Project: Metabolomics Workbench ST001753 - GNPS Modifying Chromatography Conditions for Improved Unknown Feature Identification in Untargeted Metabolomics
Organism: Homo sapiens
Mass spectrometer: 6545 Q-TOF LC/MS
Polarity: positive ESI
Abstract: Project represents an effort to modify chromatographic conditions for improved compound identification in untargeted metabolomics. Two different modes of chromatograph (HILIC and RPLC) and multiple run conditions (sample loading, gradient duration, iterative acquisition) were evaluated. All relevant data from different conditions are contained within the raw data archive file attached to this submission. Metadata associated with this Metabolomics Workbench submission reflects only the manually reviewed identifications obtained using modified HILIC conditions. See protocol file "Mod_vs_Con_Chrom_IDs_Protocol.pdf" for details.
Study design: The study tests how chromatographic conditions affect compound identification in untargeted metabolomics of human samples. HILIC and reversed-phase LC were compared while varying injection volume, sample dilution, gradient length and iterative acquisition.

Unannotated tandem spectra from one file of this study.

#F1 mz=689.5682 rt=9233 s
Peak m/z	Abund
226.9502	100.0
319.2227	22.3
363.7831	8.4
407.3159	36.0
434.1291	16.0
512.9912	87.6
548.7586	56.8
573.4814	47.0
593.6631	51.9
639.6996	41.9
657.0687	30.5

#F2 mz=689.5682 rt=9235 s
Peak m/z	Abund
131.0448	18.3
141.1619	44.4
226.9537	56.5
230.2494	19.1
236.9098	23.2
319.2290	30.2
321.2289	38.8
326.2119	22.3
341.0095	13.7
439.8034	24.1
485.0209	12.5
621.1970	10.8
648.9323	17.5
689.5715	100.0

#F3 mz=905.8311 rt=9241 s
Peak m/z	Abund
46.0657	100.0
81.0717	5.6
125.0947	3.3
404.8218	3.0
492.8895	2.3
563.3889	3.6
566.8823	2.6
668.2352	2.1
701.7999	2.2
785.9838	2.7
804.0552	2.2
845.0453	2.3
869.5691	4.1
905.8396	5.0

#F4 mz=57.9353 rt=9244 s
Peak m/z	Abund
42.0345	10.4
43.0417	5.2
56.0498	2.1
57.9348	100.0

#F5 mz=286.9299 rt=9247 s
Peak m/z	Abund
55.0534	3.7
93.0676	3.2
112.9700	18.7
123.1153	3.7
159.0467	3.0
164.8720	100.0
164.9060	10.9
165.1355	3.3
165.8727	4.0
175.1469	11.5
184.8619	12.1
202.8699	3.2
210.8764	6.1
210.9131	4.3

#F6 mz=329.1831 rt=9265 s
Peak m/z	Abund
64.9777	21.3
72.0801	29.0
85.1019	36.9
87.9822	9.9
98.9842	100.0
100.1103	15.6
123.0395	23.6
150.0724	23.0
254.9359	16.7
255.1120	11.9
281.1050	17.1
284.2611	42.8
314.1483	6.2
329.1801	9.5

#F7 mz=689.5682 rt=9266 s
Peak m/z	Abund
294.9349	61.4
294.9817	84.6
475.1610	21.1
486.0473	27.9
575.1996	88.9
575.3156	6.1
582.8767	29.2
588.5366	19.1
638.3511	50.2
643.3746	73.6
652.2418	71.4
653.5463	61.7
657.0028	100.0
667.3900	95.9

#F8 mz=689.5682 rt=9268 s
Peak m/z	Abund
90.9731	20.8
177.9245	30.9
226.9493	45.1
321.2347	100.0
416.3313	8.4
416.8810	30.3
433.2458	26.3
451.8382	70.2
451.8991	4.7
469.2590	6.4
553.7522	46.9
553.7795	33.4
620.0660	52.0
657.0458	41.2

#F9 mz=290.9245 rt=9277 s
Peak m/z	Abund
82.9589	38.7
84.9719	18.6
88.0748	29.3
100.9672	19.3
112.9676	57.7
114.9840	100.0
152.8717	76.8
168.8660	34.8
182.8813	14.0
184.8980	98.3
198.8775	43.7
219.1737	15.4
242.2440	63.8
249.1847	24.0

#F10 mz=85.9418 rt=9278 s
Peak m/z	Abund
40.9712	100.0
41.0380	56.0
43.0553	42.0
56.9360	32.8
57.0338	25.1
57.9344	63.2
58.0634	66.1
68.0234	57.1
69.0690	42.9

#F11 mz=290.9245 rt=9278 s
Peak m/z	Abund
57.0710	38.1
71.0824	25.4
74.0603	100.0
82.9584	52.9
112.9684	63.7
113.9697	23.1
114.9837	73.4
128.9596	24.3
168.8673	53.9
172.8592	34.6
182.8829	65.5
184.8970	76.3
214.9028	36.6
242.2462	48.5

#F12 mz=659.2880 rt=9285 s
Peak m/z	Abund
291.2036	0.6
294.8306	10.5
330.0245	1.8
364.8678	1.0
369.3321	1.5
410.8457	3.7
454.8169	2.9
523.1469	1.6
523.8500	1.7
528.9935	2.6
543.0346	2.7
552.3044	3.4
570.8304	3.0
659.2872	100.0

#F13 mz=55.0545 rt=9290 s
Peak m/z	Abund
53.9388	64.2
53.9694	2.7
54.9385	100.0

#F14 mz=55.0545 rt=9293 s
Peak m/z	Abund
54.9379	91.5
54.9472	100.0

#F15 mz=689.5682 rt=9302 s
Peak m/z	Abund
131.0837	38.1
161.0958	24.4
193.0855	4.7
220.8574	35.8
226.1674	8.5
283.2614	17.4
321.2405	100.0
337.2664	39.8
448.7706	12.0
559.2666	29.2
569.0519	24.8
629.7153	43.0
640.6682	12.9
648.9955	48.9

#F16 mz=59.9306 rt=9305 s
Peak m/z	Abund
42.0344	1.4
43.0175	2.7
44.0501	45.7
45.0577	13.8
58.0657	2.1
59.9306	100.0

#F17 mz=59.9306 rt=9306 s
Peak m/z	Abund
42.0347	2.3
43.0183	4.7
43.0286	2.4
44.0502	64.3
45.0578	16.6
58.0642	1.7
59.9306	100.0

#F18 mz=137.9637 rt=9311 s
Peak m/z	Abund
42.0351	19.0
44.0503	6.4
46.9873	11.4
51.9403	7.8
55.9349	9.2
62.9835	4.3
64.9778	50.4
71.9414	5.9
81.9377	100.0
95.0846	4.9
96.8968	13.2
97.0040	16.2
106.0037	59.0
109.9415	5.5

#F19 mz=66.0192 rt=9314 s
Peak m/z	Abund
64.9269	3.3
65.0391	16.7
65.0532	2.3
65.9433	23.4
65.9659	100.0
66.0101	0.7

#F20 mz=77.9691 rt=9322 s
Peak m/z	Abund
44.9916	31.6
45.9807	63.2
46.9882	100.0
47.0142	2.6
50.0282	3.9
51.0226	63.7

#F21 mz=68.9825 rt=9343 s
Peak m/z	Abund
41.0388	100.0
42.0344	47.4
54.9368	16.7
56.9656	59.7
65.9650	14.4
68.9829	4.3

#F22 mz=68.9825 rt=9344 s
Peak m/z	Abund
42.0349	100.0

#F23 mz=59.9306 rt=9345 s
Peak m/z	Abund
43.0185	12.3
43.0410	1.5
44.0502	34.0
45.0575	8.5
59.9308	100.0

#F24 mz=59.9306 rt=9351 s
Peak m/z	Abund
42.0349	5.1
43.0185	16.1
44.0502	59.2
45.0579	10.4
59.9308	100.0

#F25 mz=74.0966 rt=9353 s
Peak m/z	Abund
44.0497	5.1
46.0299	2.3
46.0667	43.3
49.9873	12.6
55.9343	8.1
56.9355	100.0
65.9651	2.5

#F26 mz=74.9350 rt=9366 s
Peak m/z	Abund
41.0397	14.3
43.0062	6.8
44.9919	12.2
46.0659	14.8
46.9875	69.4
50.9872	5.3
55.9346	65.3
56.9429	100.0
56.9707	3.3
57.9338	31.0
74.9374	35.0

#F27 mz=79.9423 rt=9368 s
Peak m/z	Abund
51.0227	52.9
53.0401	100.0
53.9380	34.9
62.9812	86.0
63.0105	4.9
77.0380	71.8

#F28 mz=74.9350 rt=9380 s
Peak m/z	Abund
41.9894	11.7
44.9917	9.9
46.0655	30.8
46.9874	21.6
49.9891	24.1
55.9351	50.0
56.9426	100.0
57.9329	15.2
72.9374	5.7

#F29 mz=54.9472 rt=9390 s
Peak m/z	Abund
41.7043	2.8
54.9468	100.0

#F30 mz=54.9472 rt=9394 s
Peak m/z	Abund
53.9392	100.0
54.0104	10.4
54.1304	2.2
54.9382	37.8
54.9458	34.0

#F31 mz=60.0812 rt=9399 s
Peak m/z	Abund
43.0175	2.1
43.0299	6.2
44.0506	100.0
45.0580	26.0
60.0810	13.3

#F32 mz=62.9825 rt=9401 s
Peak m/z	Abund
44.9789	100.0

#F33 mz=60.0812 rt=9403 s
Peak m/z	Abund
42.0350	2.9
43.0186	8.0
44.0504	100.0
45.0578	33.0
49.9874	5.1
60.0806	4.2

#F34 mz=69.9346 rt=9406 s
Peak m/z	Abund
41.0404	33.5
42.0349	14.8
43.9042	13.2
53.0395	96.2
53.9395	100.0
55.0425	90.3
68.0496	60.4
69.9331	89.2

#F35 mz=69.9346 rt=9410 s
Peak m/z	Abund
41.0391	42.9
42.3332	8.5
43.0555	72.3
44.0505	26.7
53.0381	17.7
53.8820	3.2
55.9334	13.8
55.9569	2.2
69.9339	100.0

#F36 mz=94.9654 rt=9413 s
Peak m/z	Abund
43.0190	100.0
43.0483	3.8
44.9935	38.1
46.9889	34.0
51.0043	6.6
55.0556	36.2
60.9855	32.9
62.9807	72.2
67.0566	81.6
77.0382	72.9
77.0747	2.3
78.0298	6.8

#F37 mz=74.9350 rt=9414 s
Peak m/z	Abund
43.0050	4.7
44.0496	12.7
46.0649	23.1
46.9934	12.2
49.9883	23.7
50.1137	2.8
55.9345	100.0
56.9427	47.0
57.2074	7.9
74.9319	17.0

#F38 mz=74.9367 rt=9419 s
Peak m/z	Abund
41.0260	6.7
43.0055	10.7
46.0273	15.8
46.0647	34.0
46.9879	40.1
49.9883	100.0
55.9348	46.6
56.9430	37.5
57.0339	16.3
57.9336	19.1
59.0360	17.3
62.9833	10.8
72.9377	13.3
74.9360	10.1

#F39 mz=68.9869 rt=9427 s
Peak m/z	Abund
41.0259	100.0
41.0381	55.5
53.9404	25.0

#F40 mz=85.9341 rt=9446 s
Peak m/z	Abund
40.9705	35.0
41.0400	15.3
43.9513	13.9
44.0129	42.5
44.0503	72.4
44.9927	20.5
53.9398	14.4
55.9350	12.6
56.9429	100.0
57.0581	27.1
57.9404	32.0
57.9468	26.5
58.0659	32.3
69.0709	6.5

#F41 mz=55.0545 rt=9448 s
Peak m/z	Abund
53.9396	100.0
53.9772	0.5
54.9381	27.5
54.9467	31.8

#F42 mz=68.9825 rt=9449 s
Peak m/z	Abund
40.9870	23.6
41.0393	48.2
41.5139	17.3
42.0349	100.0
55.9351	42.0
55.9623	2.0

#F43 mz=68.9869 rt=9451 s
Peak m/z	Abund
40.4940	100.0
40.5203	3.5
40.9871	50.4
41.0378	14.1
53.0385	16.1
53.9389	9.0

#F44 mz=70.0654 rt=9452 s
Peak m/z	Abund
41.0378	4.5
42.0342	20.8
43.0552	14.0
43.9549	7.9
53.9393	17.2
70.0661	100.0

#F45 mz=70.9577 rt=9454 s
Peak m/z	Abund
43.0541	11.5
44.0589	10.2
53.9394	100.0
53.9596	2.2
54.0053	2.6
54.0769	3.8
55.9348	47.0
56.0498	33.3

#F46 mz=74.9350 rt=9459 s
Peak m/z	Abund
43.0061	64.5
46.9877	58.1
47.0010	9.0
47.0118	3.3
49.9876	48.1
50.1932	11.1
55.9348	100.0
56.9428	66.5
57.9318	57.5
74.9383	82.9

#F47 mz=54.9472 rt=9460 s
Peak m/z	Abund
53.9397	100.0
53.9672	1.9
54.0104	7.9
54.9376	19.5
54.9468	19.5

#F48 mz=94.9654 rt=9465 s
Peak m/z	Abund
41.0392	73.1
41.0629	2.7
45.9812	17.0
46.9881	50.5
56.9912	23.9
67.0432	46.6
67.0534	84.8
68.0514	58.2
68.0744	4.8
77.0376	100.0

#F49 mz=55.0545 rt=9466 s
Peak m/z	Abund
53.9399	67.7
53.9695	0.6
54.0336	20.3
54.1383	1.6
54.9387	100.0
55.0073	15.9

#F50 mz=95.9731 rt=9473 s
Peak m/z	Abund
42.0330	7.9
52.0254	7.8
54.9473	100.0
67.0548	27.9
68.0460	6.2

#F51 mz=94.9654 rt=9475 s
Peak m/z	Abund
41.0393	31.5
46.9876	22.5
53.0125	6.8
53.0395	18.0
55.0545	34.0
67.0262	14.4
67.0549	100.0
77.0395	16.2
91.0527	39.9

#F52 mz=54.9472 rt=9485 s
Peak m/z	Abund
53.9394	100.0
54.2920	3.9
54.9371	14.7
54.9477	23.5

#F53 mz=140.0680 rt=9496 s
Peak m/z	Abund
51.9398	7.3
54.9475	100.0
57.9355	6.3
67.9349	4.6
68.9645	8.2
69.0575	4.9
83.9291	18.8
95.9734	24.0
96.0778	8.6
98.9380	9.2
112.0948	5.4
120.9529	5.2
121.9528	10.8
122.9463	9.4

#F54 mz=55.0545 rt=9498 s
Peak m/z	Abund
53.9398	100.0
53.9693	1.0
54.9380	25.7
54.9463	23.4
54.9697	0.9

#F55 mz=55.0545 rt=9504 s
Peak m/z	Abund
53.9397	100.0
53.9722	2.5
54.0328	1.8
54.0412	0.6
54.9376	58.1
54.9460	38.9
54.9706	1.3

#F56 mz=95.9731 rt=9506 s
Peak m/z	Abund
53.0242	15.4
54.9479	100.0
67.0541	10.4
69.0477	3.1
81.0564	26.9

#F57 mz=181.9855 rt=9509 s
Peak m/z	Abund
53.9399	10.7
55.9346	15.7
85.9468	18.9
93.9728	13.0
95.0843	7.7
108.0794	11.3
108.9758	8.9
110.9930	11.2
120.9529	9.0
122.9486	61.5
133.9126	9.8
135.9922	17.2
140.9588	100.0
150.9128	9.2

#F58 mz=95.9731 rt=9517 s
Peak m/z	Abund
41.0380	16.6
42.0349	19.3
46.9869	9.4
53.9392	25.7
54.9472	100.0
67.0418	17.1
67.0550	21.2
77.0376	14.8
81.0593	8.0

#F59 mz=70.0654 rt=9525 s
Peak m/z	Abund
42.0337	24.4
43.0546	51.8
43.2728	1.9
54.2328	2.8
55.9344	4.8
70.0656	100.0

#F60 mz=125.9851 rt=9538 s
Peak m/z	Abund
40.9710	65.5
43.0551	7.6
53.9404	12.0
55.9343	32.9
57.9358	5.3
67.9342	8.8
69.9378	13.7
72.9366	5.7
80.0495	4.7
81.9369	12.3
84.9242	6.8
84.9378	15.3
84.9599	67.5
97.9321	100.0

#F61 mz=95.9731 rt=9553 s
Peak m/z	Abund
54.9474	100.0
65.9641	16.0
78.0332	3.8

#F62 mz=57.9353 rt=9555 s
Peak m/z	Abund
42.0344	39.0
43.0424	29.5
55.9354	4.8
57.9350	100.0

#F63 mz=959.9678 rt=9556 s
Peak m/z	Abund
862.6897	100.0
879.2374	21.3
882.5753	77.8

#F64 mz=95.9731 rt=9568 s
Peak m/z	Abund
41.0403	41.8
54.9479	100.0
77.0370	12.4
78.0387	49.3
79.0281	43.2
79.0372	31.7
79.0642	2.1
81.0555	7.1
94.0661	15.0

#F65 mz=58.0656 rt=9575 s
Peak m/z	Abund
42.0348	100.0
43.0417	40.9
58.0656	37.7

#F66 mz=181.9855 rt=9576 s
Peak m/z	Abund
55.9357	5.4
57.0330	6.0
80.0507	3.8
92.9649	12.8
122.9481	77.0
140.9599	100.0
164.0993	7.5

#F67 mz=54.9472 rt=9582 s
Peak m/z	Abund
40.0304	22.0
54.9455	100.0

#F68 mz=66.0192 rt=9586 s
Peak m/z	Abund
49.9461	29.4
56.9655	100.0

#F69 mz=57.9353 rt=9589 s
Peak m/z	Abund
42.0346	9.2
42.0657	0.7
43.0424	8.9
43.0749	1.0
43.9524	6.6
55.9340	6.8
56.0502	1.1
57.9353	100.0

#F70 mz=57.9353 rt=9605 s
Peak m/z	Abund
41.0389	2.0
42.0343	18.9
43.0423	1.3
57.9350	100.0

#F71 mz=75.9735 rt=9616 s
Peak m/z	Abund
51.9858	100.0
56.9345	11.5
67.7981	74.9
67.8283	2.6

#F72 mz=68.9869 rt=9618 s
Peak m/z	Abund
40.9875	59.3
42.0346	100.0
42.0580	5.6
49.9887	14.3
54.0334	11.3
55.9346	28.0

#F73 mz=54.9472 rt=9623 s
Peak m/z	Abund
53.9399	100.0
54.9378	78.7
54.9629	1.1
55.0066	11.9

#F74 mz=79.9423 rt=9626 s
Peak m/z	Abund
51.0244	20.2
52.0196	47.9
53.0388	100.0
60.9744	52.9
78.0411	7.9

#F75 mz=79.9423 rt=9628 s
Peak m/z	Abund
42.9855	13.6
43.9537	9.6
51.0230	21.2
53.0392	100.0
53.0669	5.0
53.2643	2.6
77.0381	9.1
77.0510	3.0
78.0393	3.2

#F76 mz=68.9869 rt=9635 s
Peak m/z	Abund
40.0201	72.1
40.9867	9.2
41.0146	80.0
41.0399	100.0
42.0341	46.0
65.9649	18.4

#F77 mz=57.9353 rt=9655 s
Peak m/z	Abund
42.0343	58.5
43.0430	12.6
56.0502	4.0
57.9352	100.0

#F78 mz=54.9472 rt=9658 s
Peak m/z	Abund
53.9393	100.0
54.9383	51.4
54.9469	76.6

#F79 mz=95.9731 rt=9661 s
Peak m/z	Abund
53.9401	21.9
54.0370	27.1
54.9469	100.0
54.9757	3.0
56.0567	40.7
68.0574	8.7
69.0341	22.6
77.0409	31.1
78.0320	4.3

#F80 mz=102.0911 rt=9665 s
Peak m/z	Abund
43.0210	3.6
43.9845	7.6
44.0486	4.0
46.0293	8.1
55.9352	14.0
56.0517	10.2
56.9348	5.8
57.9409	12.3
58.0663	7.4
60.9869	100.0
72.0445	7.9
72.9378	27.7
73.9377	84.6
99.9488	3.5

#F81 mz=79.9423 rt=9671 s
Peak m/z	Abund
40.0283	66.9
40.0527	5.2
51.9856	65.4
52.0178	18.7
52.0275	52.0
53.0387	100.0
77.0374	65.4
77.0733	2.6
78.0423	19.8

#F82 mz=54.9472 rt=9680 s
Peak m/z	Abund
53.9397	100.0
53.9671	1.5
53.9994	38.9
54.9378	26.9
54.9468	33.3

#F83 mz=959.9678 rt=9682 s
Peak m/z	Abund
853.4717	22.1
923.5671	34.1
959.9704	100.0

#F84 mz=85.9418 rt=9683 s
Peak m/z	Abund
40.9704	15.7
41.0398	52.2
43.0170	7.6
44.0132	8.7
44.0504	100.0
44.9926	17.4
55.9351	37.6
56.0505	14.9
56.9432	26.6
57.0581	43.8
57.9441	83.1
58.0656	39.2
68.0483	18.9
69.0315	31.3

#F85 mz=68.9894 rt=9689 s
Peak m/z	Abund
40.4933	43.9
41.0387	30.4
42.0335	72.9
54.9375	60.8
65.9652	100.0

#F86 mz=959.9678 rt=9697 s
Peak m/z	Abund
845.5586	54.9
914.7536	55.8
959.9624	100.0

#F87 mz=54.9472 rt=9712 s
Peak m/z	Abund
53.9394	100.0
54.0089	22.6
54.9372	65.0
54.9448	25.7

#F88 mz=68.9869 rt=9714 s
Peak m/z	Abund
41.0385	100.0
41.3539	9.8
42.0355	66.0
53.9389	17.4
55.9347	85.4
65.9652	27.3

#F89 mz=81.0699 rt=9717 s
Peak m/z	Abund
53.0375	43.5
62.9641	100.0
62.9730	69.2
62.9940	2.8

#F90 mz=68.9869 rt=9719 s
Peak m/z	Abund
40.0242	28.7
41.0021	49.8
42.0339	100.0
68.9900	5.3

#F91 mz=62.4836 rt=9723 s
Peak m/z	Abund
44.0482	95.4
44.0763	4.5
45.0114	100.0
